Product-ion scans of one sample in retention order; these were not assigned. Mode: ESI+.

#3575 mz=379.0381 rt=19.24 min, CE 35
310.969:999 309.981:309

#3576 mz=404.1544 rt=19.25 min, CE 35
386.049:999 225.174:715 376.322:593 312.123:592 120.075:539 247.137:525 272.216:518 371.826:452 177.177:448 328.731:391

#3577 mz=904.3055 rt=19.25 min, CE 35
777.034:999 473.416:633 874.476:579 859.614:512 854.994:452 791.509:351 609.341:321 397.253:254 742.556:192 590.678:166

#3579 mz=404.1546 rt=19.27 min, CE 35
386.077:999 402.324:370 388.999:272 249.243:188 386.889:187 372.414:187 369.358:171 320.220:144 360.037:121 359.323:85

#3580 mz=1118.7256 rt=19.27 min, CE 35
1096.200:999 947.363:723 1091.970:656 1086.724:602 1100.801:533 974.175:319 914.942:269 953.809:149 667.304:110

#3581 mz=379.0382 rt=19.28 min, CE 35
310.971:999 309.987:331

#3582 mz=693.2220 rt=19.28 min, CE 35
369.140:999 530.956:754 207.021:514 351.061:242 595.512:81 657.455:48 627.531:32 467.411:28 333.200:27 636.551:24

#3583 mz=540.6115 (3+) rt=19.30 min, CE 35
522.179:999 523.142:204 334.200:93 333.217:77 736.346:76 207.251:68 332.214:58 208.226:58 677.055:55 411.151:51

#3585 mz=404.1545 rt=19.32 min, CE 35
386.084:999 368.267:609 225.088:437 387.876:368 242.249:322 282.235:273 369.151:254 207.146:185 343.962:181 387.196:106

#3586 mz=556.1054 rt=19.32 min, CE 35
409.955:999 162.057:33

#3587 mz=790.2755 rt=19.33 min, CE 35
567.886:999 305.809:938 628.048:832 773.222:819 260.736:789 665.962:779 745.449:737 772.364:701 309.358:633 761.465:535

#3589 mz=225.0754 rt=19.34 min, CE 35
207.066:999

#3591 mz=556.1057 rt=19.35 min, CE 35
409.969:999 162.148:33

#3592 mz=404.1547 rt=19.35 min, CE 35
386.163:999 224.942:592 369.298:564 195.220:215 360.149:120 387.081:96

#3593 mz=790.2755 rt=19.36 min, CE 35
771.624:999 673.197:588 494.819:443 677.639:320 772.460:320 731.201:274 763.652:254 536.156:232 700.255:219 325.085:195

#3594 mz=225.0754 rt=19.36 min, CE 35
207.074:999

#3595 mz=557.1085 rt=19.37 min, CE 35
410.973:999 410.013:338 539.286:22

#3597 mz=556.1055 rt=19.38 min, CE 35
410.070:999 162.095:49

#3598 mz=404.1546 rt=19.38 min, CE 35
225.251:999 386.206:930 359.991:740 317.859:387 348.344:298 315.379:281 301.037:247 195.131:225 369.256:184 207.168:171

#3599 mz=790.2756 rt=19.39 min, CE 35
772.368:999 524.445:911 671.119:790 781.418:701 628.145:570 493.391:545 722.186:357 260.847:338 656.380:331 441.060:330

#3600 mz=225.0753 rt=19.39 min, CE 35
207.125:999

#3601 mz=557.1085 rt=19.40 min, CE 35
410.991:999 410.121:394 163.136:21

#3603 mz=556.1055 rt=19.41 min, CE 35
410.015:999 161.995:34

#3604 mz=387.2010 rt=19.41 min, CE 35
207.092:999 368.946:262 225.207:181 368.227:166 149.058:105 189.130:72 147.179:31 163.017:20

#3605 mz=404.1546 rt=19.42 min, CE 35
386.238:999 225.027:860 308.025:470 368.657:286 376.256:279 344.331:270 306.940:153 331.998:134 342.791:73

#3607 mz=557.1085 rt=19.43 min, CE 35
411.005:999 409.997:344 538.951:49 536.145:46 513.737:36 472.134:26 434.857:24

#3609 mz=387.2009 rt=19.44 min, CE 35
207.126:999 224.997:273 369.070:264 189.234:114 368.176:99 149.160:96 224.070:42 367.332:27 147.114:24

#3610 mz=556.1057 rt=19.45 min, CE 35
410.018:999 162.118:28 543.174:24 513.179:20

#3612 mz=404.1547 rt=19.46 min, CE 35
225.021:999 207.115:820 386.307:529 387.001:413 343.117:207 372.727:187 374.721:153 376.251:148 345.376:122 395.696:99

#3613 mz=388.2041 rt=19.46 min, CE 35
371.062:999 208.122:730 207.138:356 341.815:221 307.026:141 379.171:115 320.151:83 352.410:80 353.144:65 361.111:58

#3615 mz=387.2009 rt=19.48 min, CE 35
207.185:999 368.866:420 224.879:271 189.175:143 367.877:52 163.034:32 224.149:30 165.194:26

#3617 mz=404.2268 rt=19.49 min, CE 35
225.156:999 207.207:519 386.247:126 194.948:60 340.754:58 388.675:50 289.060:44 368.880:36 387.430:34 153.976:34

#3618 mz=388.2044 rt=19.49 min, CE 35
371.287:999 208.082:578 369.944:540 207.245:440 226.022:200 372.970:111 352.126:103 357.165:99 224.886:97 362.048:88

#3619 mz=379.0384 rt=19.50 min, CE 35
310.937:999 309.977:331

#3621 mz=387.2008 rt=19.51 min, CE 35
207.050:999 368.841:381 225.063:239 161.171:36 372.023:22 363.126:20

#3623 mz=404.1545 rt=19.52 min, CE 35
225.038:999 207.223:510 368.806:95 337.224:86 340.028:76 386.232:67 379.735:41 360.888:41 195.088:33 387.087:33

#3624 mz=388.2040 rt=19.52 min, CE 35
371.149:999 207.165:377 208.096:287 370.324:269 226.139:189 369.399:173 353.152:115 378.888:112 190.116:110 372.897:62

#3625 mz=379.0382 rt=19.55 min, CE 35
310.970:999 309.987:321

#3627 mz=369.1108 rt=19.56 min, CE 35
207.159:999 173.957:31 249.098:21 177.190:21

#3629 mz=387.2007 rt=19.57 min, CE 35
207.213:999 368.986:661 224.959:417 377.655:241 371.921:211 338.940:174 367.223:165 357.839:164 149.191:134 343.324:119

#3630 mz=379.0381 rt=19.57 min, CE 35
311.017:999 309.985:329

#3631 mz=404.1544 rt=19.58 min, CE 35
340.788:999 386.092:681 376.428:489 242.986:481 388.109:470 367.976:298 372.083:272 271.237:266 395.762:236 344.367:232

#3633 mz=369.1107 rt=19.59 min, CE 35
207.074:999 130.126:41 174.097:31

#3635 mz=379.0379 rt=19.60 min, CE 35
310.938:999 309.921:310

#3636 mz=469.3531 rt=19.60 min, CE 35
451.265:999 423.125:587 432.329:244 283.978:217 364.264:215 310.124:207 332.302:200 355.678:197 406.741:193 409.908:186

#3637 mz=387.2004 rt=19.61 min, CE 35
207.028:999 369.175:581 354.051:234 372.046:196 343.186:140 355.312:113 323.767:108 338.991:96 297.958:95 351.313:94

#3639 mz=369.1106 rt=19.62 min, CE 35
207.152:999 248.914:97 351.054:85 328.372:62 327.127:49 130.055:48 332.913:41 225.118:32 335.927:32 175.106:30

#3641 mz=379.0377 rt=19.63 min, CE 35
310.971:999 310.055:426

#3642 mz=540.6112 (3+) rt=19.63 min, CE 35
378.256:999 523.270:420 736.307:361 522.272:360 483.551:262 632.365:221 339.120:220 320.198:202 466.210:185 493.548:168

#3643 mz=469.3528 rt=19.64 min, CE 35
423.173:999 281.130:778 451.074:743 415.103:727 390.877:690 425.307:676 399.071:625 441.971:562 436.890:522 439.133:472

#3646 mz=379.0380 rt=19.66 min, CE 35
310.995:999 309.999:351

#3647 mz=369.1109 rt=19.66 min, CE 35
207.048:999 351.076:392 327.227:95 225.055:81 175.125:79 328.149:76 248.890:72 321.276:47 325.118:30

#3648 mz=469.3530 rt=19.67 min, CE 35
450.985:999 452.187:825 411.727:378 207.128:369 399.224:355 433.399:351 385.975:273 453.908:247 419.798:228 223.161:225

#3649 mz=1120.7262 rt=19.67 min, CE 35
1093.586:999 604.258:557 1063.091:477 1010.906:331 964.669:284 1006.825:272 911.502:267 359.444:241 892.485:180 877.908:159

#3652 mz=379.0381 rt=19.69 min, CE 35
310.934:999 309.982:317

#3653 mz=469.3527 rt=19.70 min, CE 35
450.948:999 414.452:659 424.283:298 311.339:293 402.737:272 404.479:182 308.372:177 454.044:158 304.330:151 416.215:145

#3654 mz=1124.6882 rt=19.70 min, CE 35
1066.643:999 1065.686:778 1106.626:270 1105.646:159 995.589:68 994.582:58 1038.698:43 1037.694:34 1096.614:30 1095.629:29

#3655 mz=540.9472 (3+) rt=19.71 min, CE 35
736.693:999 525.796:280 509.755:147 378.479:139 473.116:110 522.949:106 495.515:84 1182.650:84 696.482:84 808.559:82

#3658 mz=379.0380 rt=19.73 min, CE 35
310.992:999 310.043:398

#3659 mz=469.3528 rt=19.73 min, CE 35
451.267:999 450.655:463 425.142:336 413.013:221 423.174:199 405.270:176 335.199:174 460.031:173 441.395:172 207.200:170

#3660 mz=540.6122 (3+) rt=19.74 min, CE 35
736.240:999 529.403:397 444.697:332 523.468:283 454.740:257 481.601:227 706.289:223 522.220:163 287.407:161 342.122:141

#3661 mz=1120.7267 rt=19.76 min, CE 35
964.386:999 1024.162:952 604.149:827 982.687:679 981.939:637 517.127:558 1092.948:554 948.644:550 1084.044:542 989.449:533

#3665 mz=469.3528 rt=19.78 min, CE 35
451.175:999 307.025:419 164.140:404 355.110:339 427.189:331 437.366:274 436.480:211 434.158:204 387.756:200 177.105:200

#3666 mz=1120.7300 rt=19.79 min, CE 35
1007.538:999 1058.681:974 1093.754:780 990.105:671 896.277:639 775.426:575 879.588:570 890.201:513 1102.013:442 1062.520:308

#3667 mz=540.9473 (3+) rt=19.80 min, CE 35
736.434:999 522.262:464 509.653:410 523.224:404 434.367:273 532.024:273 491.196:270 369.056:177 451.522:164 458.934:152

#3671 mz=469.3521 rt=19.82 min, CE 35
451.326:999 411.732:807 377.234:709 449.004:611 440.155:581 447.798:547 413.176:544 293.304:454 379.295:409 426.218:378

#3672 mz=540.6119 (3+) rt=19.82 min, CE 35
506.691:999 736.395:939 328.074:350 378.038:330 290.395:310 184.099:229 482.039:167 327.383:167 523.428:162 643.506:161

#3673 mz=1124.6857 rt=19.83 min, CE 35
1066.638:999 1065.676:483 1106.629:232 1105.598:102 995.628:73 1096.730:46 994.574:44 1038.620:29 1037.663:23 864.469:23

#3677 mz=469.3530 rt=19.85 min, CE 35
451.184:999 436.778:760 452.328:373 317.334:354 387.771:336 467.333:334 438.838:329 423.225:321 346.826:292 454.395:267

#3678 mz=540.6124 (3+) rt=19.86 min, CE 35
481.869:999 522.962:775 495.509:733 736.369:695 502.696:649 393.065:489 491.154:470 497.389:470 409.307:390 510.013:356

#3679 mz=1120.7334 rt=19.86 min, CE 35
989.986:999 889.953:612 863.348:584 994.655:497 1093.907:446 1007.452:373 578.115:349 765.826:309 1076.097:307 879.135:279

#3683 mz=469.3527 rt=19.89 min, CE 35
451.003:999 216.189:637 440.473:531 388.661:457 343.348:385 402.197:345 264.836:286 441.886:273 427.684:269 333.102:256

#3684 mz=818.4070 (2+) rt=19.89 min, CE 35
786.570:999 736.625:604 680.016:557 777.772:415 1164.487:339 744.181:197 1065.505:187 801.211:184 1165.543:180 666.056:169

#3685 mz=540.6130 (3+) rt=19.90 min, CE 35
736.226:999 392.762:984 378.169:701 512.212:633 514.806:536 523.088:514 522.218:479 411.076:451 379.325:421 472.049:390

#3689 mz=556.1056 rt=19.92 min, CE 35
410.053:999 162.119:126 543.287:36

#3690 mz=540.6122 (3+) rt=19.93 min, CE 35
411.044:999 519.832:529 456.383:468 476.646:438 422.389:408 522.407:333 497.286:326 497.995:300 378.959:265 162.486:257

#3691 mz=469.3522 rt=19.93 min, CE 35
451.064:999 459.779:498 377.140:303 292.121:301 432.413:228 368.815:219 327.663:191 257.044:190 362.995:183 343.396:181

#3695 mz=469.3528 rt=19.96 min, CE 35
460.081:999 381.077:987 451.484:841 387.685:832 439.014:798 452.085:792 398.055:766 259.276:672 434.122:626 356.156:595

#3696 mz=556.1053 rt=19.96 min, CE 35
409.932:999 538.815:187 162.133:131 543.557:118 531.675:51 370.941:37 407.099:29 469.338:23

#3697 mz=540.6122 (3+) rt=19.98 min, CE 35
736.407:999 522.653:220 509.716:201 491.701:150 411.175:140 497.477:116 461.170:112 495.310:82 533.322:81 285.004:58

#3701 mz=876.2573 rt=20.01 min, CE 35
530.937:999 369.039:806 351.026:232 652.030:125 439.087:29 490.192:29 713.469:25 346.098:21

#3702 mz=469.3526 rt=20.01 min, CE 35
388.274:999 307.355:977 460.290:821 451.062:759 320.681:602 423.362:581 411.104:502 433.173:261 268.016:246 413.206:185

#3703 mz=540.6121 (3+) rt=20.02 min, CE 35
415.054:999 653.467:962 439.556:902 527.367:855 640.350:788 376.220:598 486.197:548 524.535:511 490.185:502 327.273:455

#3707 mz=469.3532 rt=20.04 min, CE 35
451.350:999 308.180:786 307.289:644 337.230:640 408.399:598 423.033:583 433.003:570 426.899:560 310.937:488 420.753:469

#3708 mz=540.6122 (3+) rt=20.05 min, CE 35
509.531:999 523.140:552 433.285:435 736.216:407 444.713:374 375.413:371 308.245:332 290.231:294 773.200:246 370.906:242

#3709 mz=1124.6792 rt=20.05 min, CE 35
1066.639:999 1065.666:792 1106.613:261 1105.593:186 995.687:82 994.545:59 1037.640:31 1038.608:31 1096.696:30 1095.746:28

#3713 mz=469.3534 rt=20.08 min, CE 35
451.181:999 307.210:869 452.261:558 355.672:537 277.027:498 388.174:460 327.946:428 339.875:393 426.490:330 410.071:328

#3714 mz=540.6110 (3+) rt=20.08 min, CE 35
736.284:999 378.375:485 483.077:360 386.284:354 479.298:309 495.728:301 503.999:265 419.073:234 382.102:218 525.742:198

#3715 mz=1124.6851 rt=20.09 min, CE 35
1066.641:999 1065.667:861 1106.665:235 1105.663:182 995.629:69 994.584:59 1038.530:39 1096.711:32 1037.512:27 1095.620:24

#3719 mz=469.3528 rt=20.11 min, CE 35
451.084:999 451.772:875 381.098:598 285.086:503 380.188:494 418.146:476 446.540:445 425.013:431 343.098:415 307.335:382

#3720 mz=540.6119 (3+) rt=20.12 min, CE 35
373.010:999 678.890:896 378.142:874 666.042:792 736.250:764 298.182:756 639.433:662 386.832:653 467.451:575 777.855:561

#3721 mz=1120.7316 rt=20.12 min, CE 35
1007.623:999 989.768:990 890.196:567 877.857:384 738.441:371 777.976:369 1093.797:322 1010.388:260 545.224:259 369.362:205

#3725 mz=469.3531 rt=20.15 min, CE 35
451.221:999 387.966:225 306.924:200 452.225:171 397.231:151 460.897:129 376.151:122 337.982:120 438.270:118 308.307:109

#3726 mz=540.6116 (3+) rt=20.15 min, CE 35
736.378:999 378.068:478 523.235:357 387.105:245 465.416:241 604.601:221 672.375:214 521.948:209 401.529:158 467.245:139

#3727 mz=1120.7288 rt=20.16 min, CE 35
1010.932:999 989.895:962 1088.541:604 964.397:542 1077.752:497 969.863:466 994.955:451 738.637:392 784.472:319 610.001:314

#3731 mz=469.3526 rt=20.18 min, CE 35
451.171:999 388.193:471 396.993:343 419.161:336 412.702:299 397.905:288 432.922:228 443.296:173 255.069:169 368.206:167

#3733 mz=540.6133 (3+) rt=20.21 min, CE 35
419.219:999 522.269:409 736.283:395 402.284:389 360.216:311 515.304:291 209.185:277 512.672:271 327.154:266 496.242:252

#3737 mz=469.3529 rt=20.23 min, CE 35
451.128:999 413.040:525 396.701:508 452.328:423 438.107:275 187.233:274 405.096:268 286.080:207 411.283:194 428.032:187

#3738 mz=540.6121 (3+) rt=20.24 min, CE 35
419.272:999 509.673:860 736.537:754 522.206:494 379.151:472 400.996:442 429.348:412 273.326:368 467.264:357 349.261:353

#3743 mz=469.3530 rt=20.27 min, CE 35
451.168:999 380.743:487 370.965:331 307.146:310 423.126:275 452.334:260 289.265:230 387.689:220 267.830:138 395.831:137

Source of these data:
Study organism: Brassica oleracea var. capitata
Mass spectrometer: LTQ-FT (Thermo Fisher Scientific)
This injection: organism: Brassica oleracea var. capitata; tissue: leaf; cultivar: Kinkei201gou
Dataset: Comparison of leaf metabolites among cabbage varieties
